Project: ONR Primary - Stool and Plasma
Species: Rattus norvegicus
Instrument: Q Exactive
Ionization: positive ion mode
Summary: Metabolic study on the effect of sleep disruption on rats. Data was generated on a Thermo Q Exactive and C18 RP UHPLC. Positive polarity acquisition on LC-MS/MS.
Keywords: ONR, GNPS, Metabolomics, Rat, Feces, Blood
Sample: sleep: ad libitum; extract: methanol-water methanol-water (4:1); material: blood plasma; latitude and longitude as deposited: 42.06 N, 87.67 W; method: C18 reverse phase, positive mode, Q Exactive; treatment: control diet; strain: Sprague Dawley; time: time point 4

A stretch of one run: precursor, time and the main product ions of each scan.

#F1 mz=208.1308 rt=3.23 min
strong (>30%): 208.131
medium (5-30%): 149.060 84.960
weak (<5%): 70.909 67.892

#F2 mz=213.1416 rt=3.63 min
strong (>30%): 213.142 145.043
medium (5-30%): 197.111 195.132 179.100 131.028 129.048
weak (<5%): 107.076 88.076

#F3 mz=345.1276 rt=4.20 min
strong (>30%): 345.128 229.075 180.099 165.112 81.019
medium (5-30%): 136.073 108.042 94.027
weak (<5%): 169.958

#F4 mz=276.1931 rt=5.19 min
strong (>30%): 276.193
weak (<5%): 139.976 103.920

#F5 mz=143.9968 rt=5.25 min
strong (>30%): 122.019 84.960
medium (5-30%): 121.966 120.981 120.024 102.971 97.008 88.024 79.018 56.966

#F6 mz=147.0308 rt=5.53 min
strong (>30%): 124.015
medium (5-30%): 147.031 142.025 130.029 123.964 122.020 97.008

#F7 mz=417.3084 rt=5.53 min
strong (>30%): 417.309
medium (5-30%): 120.089 119.086
weak (<5%): 392.852 182.074

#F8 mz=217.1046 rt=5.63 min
strong (>30%): 217.105
medium (5-30%): 166.825 157.026 80.948

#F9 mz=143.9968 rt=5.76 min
strong (>30%): 122.019 121.966 88.024 84.960 79.018
medium (5-30%): 134.013 120.981 120.024 102.971 97.008 70.013 62.930 56.966

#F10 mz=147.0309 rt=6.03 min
strong (>30%): 124.015 123.965
medium (5-30%): 147.031 142.025 130.029 122.019 119.049 91.055 64.928

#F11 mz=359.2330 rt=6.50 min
strong (>30%): 321.259 320.256
medium (5-30%): 322.262
weak (<5%): 274.091

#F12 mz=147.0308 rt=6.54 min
strong (>30%): 124.015 123.964
medium (5-30%): 147.031 142.025 130.029 122.019 105.954 64.928 56.966
weak (<5%): 105.070 97.008 91.055

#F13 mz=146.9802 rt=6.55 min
strong (>30%): 124.015 123.964
medium (5-30%): 146.981 142.025 130.029 122.019 105.954 91.055 64.928
weak (<5%): 105.070 97.008

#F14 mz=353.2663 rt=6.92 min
strong (>30%): 353.265
medium (5-30%): 328.398 318.239 208.135 99.965 87.071 80.949

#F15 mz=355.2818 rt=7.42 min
strong (>30%): 355.282
medium (5-30%): 313.847 249.798 188.031 166.004 131.145 131.089 117.073 100.076 99.092 98.915 95.016 93.037 90.978 79.022 72.921 56.923

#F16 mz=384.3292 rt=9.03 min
strong (>30%): 384.329
medium (5-30%): 284.243 263.776 156.849 92.053
weak (<5%): 138.087 109.083 78.014

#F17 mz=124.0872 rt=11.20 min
strong (>30%): 124.087
medium (5-30%): 83.061

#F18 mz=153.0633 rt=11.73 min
strong (>30%): 153.065 135.054 110.072 89.002 88.005 79.906 71.032

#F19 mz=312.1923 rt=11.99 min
strong (>30%): 266.911 248.900 230.140 220.905 192.910 84.960
medium (5-30%): 312.196 265.914 247.903 238.916 230.892 210.921 174.901 148.087 137.829 102.970 91.073
weak (<5%): 64.951

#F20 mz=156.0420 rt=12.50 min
strong (>30%): 156.042 131.974 113.964 72.938
medium (5-30%): 133.975 132.976 130.063 115.964 114.966 90.948 74.097 73.938
weak (<5%): 108.958
